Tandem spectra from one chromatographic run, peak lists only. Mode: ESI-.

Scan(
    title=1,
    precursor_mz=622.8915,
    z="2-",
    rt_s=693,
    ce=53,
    mass=[86.7107, 91.9766, 133.3888, 160.7520, 892.4808, 1152.9756],
    ab=[241, 999, 314, 262, 380, 303]
)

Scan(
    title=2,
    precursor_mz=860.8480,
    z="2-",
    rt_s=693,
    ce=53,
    mass=[180.9742, 248.9605, 316.9478, 384.9352, 452.9229, 520.9106, 588.8984, 656.8867, 724.8742, 792.8611, 860.8500, 928.8318, 996.8270, 1064.8116, 1132.8022, 1200.7872, 1268.7700, 1336.7631],
    ab=[284, 255, 138, 107, 259, 258, 999, 501, 968, 348, 189, 106, 101, 159, 117, 141, 87, 48]
)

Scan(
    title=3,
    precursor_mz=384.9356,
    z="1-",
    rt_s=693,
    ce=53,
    mass=[57.8927, 86.0376, 112.9870, 113.9906, 141.0492, 249.9636, 256.7604, 304.2096],
    ab=[187, 184, 999, 704, 215, 339, 201, 238]
)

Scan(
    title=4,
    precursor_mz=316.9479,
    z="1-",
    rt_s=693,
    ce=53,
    mass=[74.0720, 91.9753, 112.9872, 113.9906, 276.2622],
    ab=[214, 551, 999, 753, 279]
)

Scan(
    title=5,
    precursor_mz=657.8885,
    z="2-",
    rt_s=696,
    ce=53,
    mass=[91.9726, 91.9784, 112.9871, 113.9904, 160.3280, 294.2405, 384.9355, 385.9372, 452.9194, 453.9277, 510.5838, 520.9109, 521.9129, 589.9048, 648.9791, 657.8954, 757.0573, 847.0576],
    ab=[98, 67, 999, 216, 35, 40, 110, 164, 63, 167, 35, 92, 353, 105, 38, 47, 42, 44]
)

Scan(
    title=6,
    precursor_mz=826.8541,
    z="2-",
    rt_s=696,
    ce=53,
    mass=[180.9742, 248.9605, 316.9462, 384.9334, 452.9239, 520.9117, 588.9047, 656.8906, 724.8688, 792.8625, 860.8527, 928.8298, 996.8248, 1064.8130, 1132.8011, 1200.7726, 1268.7771, 1336.7684],
    ab=[668, 982, 573, 554, 459, 307, 525, 351, 463, 369, 685, 630, 733, 999, 630, 601, 237, 245]
)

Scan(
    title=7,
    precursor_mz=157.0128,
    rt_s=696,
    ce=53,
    mass=[89.0251, 91.9723, 91.9782, 96.1181, 136.9919],
    ab=[999, 46, 45, 21, 22]
)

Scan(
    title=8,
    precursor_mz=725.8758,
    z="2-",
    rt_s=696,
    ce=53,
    mass=[106.2866, 112.9871, 113.9905, 168.0298, 180.9743, 248.9615, 316.9496, 384.9317, 452.9244, 453.9257, 520.9073, 521.9138, 588.8962, 589.9019, 657.8892, 725.8784, 757.9088, 1400.2869],
    ab=[29, 999, 161, 27, 59, 56, 55, 52, 73, 171, 43, 79, 70, 305, 83, 57, 31, 37]
)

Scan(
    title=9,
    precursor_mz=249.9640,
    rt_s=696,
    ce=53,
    mass=[83.0866, 91.0358, 91.9729, 97.9951, 112.9871, 113.9900, 137.9619, 158.8816, 209.0365],
    ab=[269, 285, 999, 262, 555, 354, 330, 298, 299]
)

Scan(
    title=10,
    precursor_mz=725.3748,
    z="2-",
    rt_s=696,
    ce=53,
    mass=[112.9871, 113.9906, 180.9741, 248.9607, 316.9474, 384.9352, 452.9229, 520.9096, 588.8027, 588.8981, 589.9032, 656.8867, 792.8655, 860.8478, 928.8387, 1064.8129],
    ab=[999, 12, 57, 59, 77, 69, 266, 184, 13, 335, 20, 78, 31, 26, 19, 11]
)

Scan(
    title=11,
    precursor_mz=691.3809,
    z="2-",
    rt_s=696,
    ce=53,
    mass=[112.9871, 180.9732, 248.9610, 289.9755, 316.9469, 384.9349, 452.9214, 479.0137, 520.9131, 588.8986, 656.8809, 724.8769, 761.3957, 792.8613, 860.8406, 1009.5854],
    ab=[999, 91, 156, 37, 78, 90, 142, 47, 100, 122, 112, 89, 50, 145, 79, 55]
)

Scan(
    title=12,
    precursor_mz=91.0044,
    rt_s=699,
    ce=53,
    mass=[51.3076, 53.3604, 54.6797, 56.0353, 83.3382],
    ab=[840, 874, 956, 999, 942]
)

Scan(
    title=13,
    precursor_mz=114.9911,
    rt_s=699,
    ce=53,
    mass=[50.8634, 51.5923, 55.6905, 60.2451, 64.4305, 72.0985, 72.6424, 91.9737, 91.9788],
    ab=[181, 187, 232, 214, 219, 246, 249, 999, 387]
)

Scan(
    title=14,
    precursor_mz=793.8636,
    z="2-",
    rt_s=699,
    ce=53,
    mass=[112.9871, 113.9896, 180.9737, 248.9605, 316.9484, 384.9336, 452.9251, 520.9108, 521.9141, 535.8760, 588.8998, 589.9008, 657.8889, 714.5381, 725.8786, 898.0585, 928.8377, 997.8370],
    ab=[999, 183, 94, 108, 84, 72, 72, 168, 237, 63, 92, 127, 348, 63, 125, 76, 80, 137]
)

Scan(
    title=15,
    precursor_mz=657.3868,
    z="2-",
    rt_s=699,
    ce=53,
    mass=[91.9732, 112.9871, 180.9737, 248.9594, 316.9477, 384.8857, 384.9358, 452.9229, 520.9105, 588.8986],
    ab=[22, 999, 41, 45, 71, 10, 277, 178, 364, 103]
)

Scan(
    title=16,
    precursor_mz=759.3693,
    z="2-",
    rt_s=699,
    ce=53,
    mass=[112.9871, 180.9739, 248.9613, 316.9464, 384.9354, 452.9247, 520.9099, 588.9014, 656.8831, 724.8784, 792.8610, 860.8478, 928.8414, 954.1263, 996.8225, 998.6194, 1064.8119, 1132.7853],
    ab=[999, 123, 120, 105, 69, 61, 82, 138, 71, 106, 111, 130, 104, 25, 81, 26, 47, 43]
)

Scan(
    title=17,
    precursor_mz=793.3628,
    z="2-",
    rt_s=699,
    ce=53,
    mass=[112.9871, 180.9738, 248.9605, 316.9467, 384.9361, 452.9234, 520.9103, 520.9893, 588.8978, 656.8867, 724.8753, 860.8508, 928.8480, 996.8236, 1064.8223, 1132.7975, 1200.7831, 1268.7515],
    ab=[999, 79, 113, 87, 121, 108, 457, 18, 314, 515, 151, 52, 48, 58, 43, 27, 24, 22]
)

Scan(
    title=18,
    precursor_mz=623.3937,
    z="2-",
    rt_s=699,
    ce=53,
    mass=[109.5829, 119.5064, 120.6239, 126.8057, 142.9982, 151.8536, 162.0127, 210.2977, 572.5289, 697.9501, 845.5242, 845.6917],
    ab=[643, 650, 792, 703, 720, 738, 718, 682, 797, 793, 863, 999]
)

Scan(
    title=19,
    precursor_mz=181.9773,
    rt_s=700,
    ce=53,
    mass=[57.8460, 71.5336, 74.1926, 78.6283, 91.9736, 93.2305, 94.6535, 96.0709],
    ab=[524, 514, 499, 519, 999, 592, 555, 571]
)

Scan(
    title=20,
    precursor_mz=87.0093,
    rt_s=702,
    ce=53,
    mass=[50.9523, 55.2420, 72.3055, 74.0139, 76.3876, 79.3745, 87.0094],
    ab=[160, 168, 189, 194, 182, 181, 999]
)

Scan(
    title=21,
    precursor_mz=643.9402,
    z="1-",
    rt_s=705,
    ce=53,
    mass=[65.8893, 80.0432, 98.0254, 100.0414, 112.9863, 168.0289, 191.2436, 236.0154, 271.2536, 316.8815, 439.9800, 507.9639, 575.9565],
    ab=[44, 43, 66, 787, 44, 999, 46, 467, 40, 50, 61, 167, 71]
)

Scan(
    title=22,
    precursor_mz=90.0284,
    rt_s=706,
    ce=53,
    mass=[52.1761, 63.5455, 90.0286],
    ab=[50, 53, 999]
)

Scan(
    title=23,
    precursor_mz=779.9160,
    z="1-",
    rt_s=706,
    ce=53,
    mass=[77.9140, 100.0413, 116.8482, 164.1913, 167.8247, 168.0289, 236.0154, 310.8798, 328.3594, 507.9658, 575.9518, 768.6853],
    ab=[107, 915, 80, 87, 96, 999, 565, 88, 97, 128, 110, 112]
)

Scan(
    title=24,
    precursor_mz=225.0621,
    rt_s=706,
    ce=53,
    mass=[65.9612, 85.0823, 85.0950, 98.0461, 106.9800, 122.1146, 138.1439, 173.8022, 205.1291],
    ab=[728, 833, 790, 782, 779, 999, 953, 873, 935]
)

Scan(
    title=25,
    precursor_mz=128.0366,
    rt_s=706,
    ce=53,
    mass=[50.2706, 79.5375, 91.9734, 128.0368],
    ab=[143, 195, 803, 999]
)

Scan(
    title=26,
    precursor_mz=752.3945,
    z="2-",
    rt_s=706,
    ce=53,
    mass=[109.3070, 112.9871, 160.7426, 168.0288, 174.8923, 236.0160, 252.5841, 457.9117, 794.0818, 1484.3369],
    ab=[178, 345, 200, 999, 182, 645, 226, 228, 259, 254]
)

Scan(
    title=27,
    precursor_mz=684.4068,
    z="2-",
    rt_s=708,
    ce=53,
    mass=[111.0413, 114.4509, 162.9174, 253.4497, 309.4116, 447.1052, 471.4003, 766.7666, 971.9043, 1203.0151],
    ab=[755, 801, 792, 776, 883, 708, 753, 787, 999, 919]
)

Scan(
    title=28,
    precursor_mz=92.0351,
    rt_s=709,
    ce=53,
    mass=[56.4734, 64.1133, 80.6312, 90.1349, 92.0354],
    ab=[89, 99, 96, 113, 999]
)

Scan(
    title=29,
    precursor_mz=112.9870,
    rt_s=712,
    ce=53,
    mass=[52.4840, 54.6577, 84.9913, 91.9738, 92.8370, 95.8309],
    ab=[276, 306, 999, 661, 322, 308]
)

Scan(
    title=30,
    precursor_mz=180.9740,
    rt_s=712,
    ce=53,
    mass=[64.1718, 73.1086, 91.9742, 102.1512, 112.9870, 115.9888],
    ab=[54, 61, 154, 68, 999, 77]
)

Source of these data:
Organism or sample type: Rattus norvegicus
Acquired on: Thermo Q Exactive Orbitrap
Treatment: vehicle (saline)
Time: 3 weeks treatment
Health: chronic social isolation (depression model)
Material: serum
Sample: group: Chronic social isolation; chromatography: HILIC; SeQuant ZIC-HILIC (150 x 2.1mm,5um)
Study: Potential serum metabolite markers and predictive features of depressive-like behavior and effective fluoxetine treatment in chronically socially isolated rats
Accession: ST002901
